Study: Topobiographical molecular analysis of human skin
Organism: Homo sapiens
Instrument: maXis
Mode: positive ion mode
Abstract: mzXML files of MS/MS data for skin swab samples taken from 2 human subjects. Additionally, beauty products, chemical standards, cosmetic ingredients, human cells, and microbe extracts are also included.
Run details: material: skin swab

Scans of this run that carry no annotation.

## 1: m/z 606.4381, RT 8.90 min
|| M/Z || intensity ||
|| 115.1107 || 0.333 ||
|| 117.0894 || 0.320 ||
|| 157.1245 || 0.200 ||
|| 173.1508 || 0.436 ||
|| 231.1880 || 0.236 ||
|| 233.1706 || 0.338 ||
|| 269.7171 || 0.187 ||
|| 328.2587 || 0.240 ||
|| 365.1338 || 0.324 ||
|| 597.9547 || 1.000 ||
|| 598.4501 || 0.511 ||
|| 598.9532 || 0.182 ||
|| 600.9274 || 0.293 ||
|| 603.4080 || 0.196 ||

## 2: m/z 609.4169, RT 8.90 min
|| M/Z || intensity ||
|| 173.1516 || 0.148 ||
|| 269.7177 || 0.159 ||
|| 327.7556 || 0.145 ||
|| 330.2339 || 0.109 ||
|| 337.0957 || 0.125 ||
|| 597.9568 || 0.329 ||
|| 598.4534 || 0.209 ||
|| 598.9561 || 0.159 ||
|| 599.4615 || 0.128 ||
|| 600.4292 || 0.234 ||
|| 600.9384 || 0.120 ||
|| 606.4683 || 1.000 ||
|| 606.9673 || 0.964 ||
|| 607.4682 || 0.580 ||

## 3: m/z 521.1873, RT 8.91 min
|| M/Z || intensity ||
|| 105.0676 || 0.440 ||
|| 260.1547 || 0.400 ||
|| 274.9039 || 0.420 ||
|| 281.1360 || 0.420 ||
|| 282.9457 || 0.420 ||
|| 337.1042 || 0.440 ||
|| 346.3074 || 0.420 ||
|| 347.8630 || 0.460 ||
|| 350.1994 || 0.420 ||
|| 377.1791 || 0.500 ||
|| 392.8530 || 0.440 ||
|| 477.3001 || 0.440 ||
|| 479.3981 || 0.420 ||
|| 519.3947 || 1.000 ||

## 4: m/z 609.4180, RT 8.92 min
|| M/Z || intensity ||
|| 115.1084 || 0.138 ||
|| 117.0908 || 0.083 ||
|| 173.1511 || 0.188 ||
|| 185.1308 || 0.067 ||
|| 270.2162 || 0.101 ||
|| 597.9572 || 0.379 ||
|| 598.4565 || 0.177 ||
|| 598.9575 || 0.085 ||
|| 600.4304 || 0.225 ||
|| 600.9323 || 0.203 ||
|| 601.4465 || 0.075 ||
|| 606.4670 || 1.000 ||
|| 606.9655 || 0.867 ||
|| 607.4647 || 0.412 ||

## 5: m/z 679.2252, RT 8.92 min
|| M/Z || intensity ||
|| 283.2596 || 0.042 ||
|| 327.0745 || 0.053 ||
|| 337.1031 || 0.537 ||
|| 338.1072 || 0.170 ||
|| 365.1328 || 1.000 ||
|| 366.1357 || 0.275 ||
|| 367.1386 || 0.029 ||
|| 383.1360 || 0.050 ||
|| 439.2029 || 0.060 ||
|| 495.2624 || 0.049 ||
|| 663.4526 || 0.086 ||
|| 664.4572 || 0.054 ||
|| 677.4545 || 0.036 ||
|| 677.6031 || 0.036 ||

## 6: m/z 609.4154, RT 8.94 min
|| M/Z || intensity ||
|| 115.1096 || 0.114 ||
|| 117.0903 || 0.161 ||
|| 173.1509 || 0.098 ||
|| 231.1954 || 0.121 ||
|| 298.7380 || 0.103 ||
|| 327.7627 || 0.098 ||
|| 597.9532 || 0.199 ||
|| 598.4543 || 0.275 ||
|| 600.4344 || 0.213 ||
|| 600.9409 || 0.168 ||
|| 606.4662 || 0.839 ||
|| 606.9658 || 1.000 ||
|| 607.4072 || 0.103 ||
|| 607.4703 || 0.517 ||

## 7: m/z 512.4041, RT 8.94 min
|| M/Z || intensity ||
|| 105.0329 || 0.182 ||
|| 105.0687 || 0.116 ||
|| 127.0728 || 0.087 ||
|| 147.1163 || 0.087 ||
|| 153.1255 || 0.087 ||
|| 177.0885 || 0.193 ||
|| 192.8011 || 0.087 ||
|| 193.1182 || 0.211 ||
|| 211.1298 || 1.000 ||
|| 212.1402 || 0.095 ||
|| 215.8133 || 0.087 ||
|| 361.7109 || 0.091 ||
|| 377.1889 || 0.084 ||
|| 429.2222 || 0.098 ||

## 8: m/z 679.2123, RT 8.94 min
|| M/Z || intensity ||
|| 337.1027 || 0.435 ||
|| 338.1070 || 0.087 ||
|| 365.1336 || 1.000 ||
|| 366.1378 || 0.180 ||
|| 367.1405 || 0.019 ||
|| 495.2628 || 0.047 ||
|| 496.2620 || 0.018 ||
|| 551.3258 || 0.039 ||
|| 552.3273 || 0.031 ||
|| 607.3912 || 0.032 ||
|| 608.3960 || 0.016 ||
|| 663.4498 || 0.080 ||
|| 664.4551 || 0.038 ||
|| 676.6036 || 0.018 ||

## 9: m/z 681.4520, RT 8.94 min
|| M/Z || intensity ||
|| 327.0764 || 0.104 ||
|| 337.1018 || 0.747 ||
|| 338.1058 || 0.162 ||
|| 365.1346 || 1.000 ||
|| 366.1370 || 0.379 ||
|| 367.1374 || 0.063 ||
|| 383.1407 || 0.130 ||
|| 439.2027 || 0.056 ||
|| 440.2068 || 0.055 ||
|| 495.2628 || 0.056 ||
|| 607.3906 || 0.041 ||
|| 663.4516 || 0.215 ||
|| 664.4509 || 0.100 ||
|| 665.4560 || 0.065 ||

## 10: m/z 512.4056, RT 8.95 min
|| M/Z || intensity ||
|| 99.0428 || 0.134 ||
|| 147.1195 || 0.066 ||
|| 151.1147 || 0.071 ||
|| 175.1108 || 0.164 ||
|| 177.0880 || 0.273 ||
|| 193.1180 || 0.298 ||
|| 194.1279 || 0.136 ||
|| 211.1319 || 1.000 ||
|| 212.1364 || 0.119 ||
|| 213.1317 || 0.063 ||
|| 239.1469 || 0.068 ||
|| 365.1322 || 0.093 ||
|| 465.3726 || 0.063 ||
|| 494.7550 || 0.073 ||

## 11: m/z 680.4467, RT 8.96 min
|| M/Z || intensity ||
|| 251.0491 || 0.047 ||
|| 327.0765 || 0.079 ||
|| 337.1030 || 0.472 ||
|| 338.1058 || 0.142 ||
|| 365.1342 || 1.000 ||
|| 366.1356 || 0.268 ||
|| 383.1392 || 0.109 ||
|| 384.1442 || 0.031 ||
|| 439.2014 || 0.113 ||
|| 440.2056 || 0.039 ||
|| 495.2622 || 0.058 ||
|| 663.4510 || 0.230 ||
|| 664.4552 || 0.131 ||
|| 665.4653 || 0.044 ||

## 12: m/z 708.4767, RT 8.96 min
|| M/Z || intensity ||
|| 327.0758 || 0.056 ||
|| 365.1335 || 1.000 ||
|| 366.1366 || 0.275 ||
|| 367.1399 || 0.049 ||
|| 383.1407 || 0.145 ||
|| 384.1415 || 0.055 ||
|| 439.1968 || 0.105 ||
|| 440.2032 || 0.026 ||
|| 441.2048 || 0.034 ||
|| 495.2625 || 0.046 ||
|| 496.2701 || 0.050 ||
|| 663.4501 || 0.100 ||
|| 664.4542 || 0.091 ||
|| 704.6300 || 0.032 ||
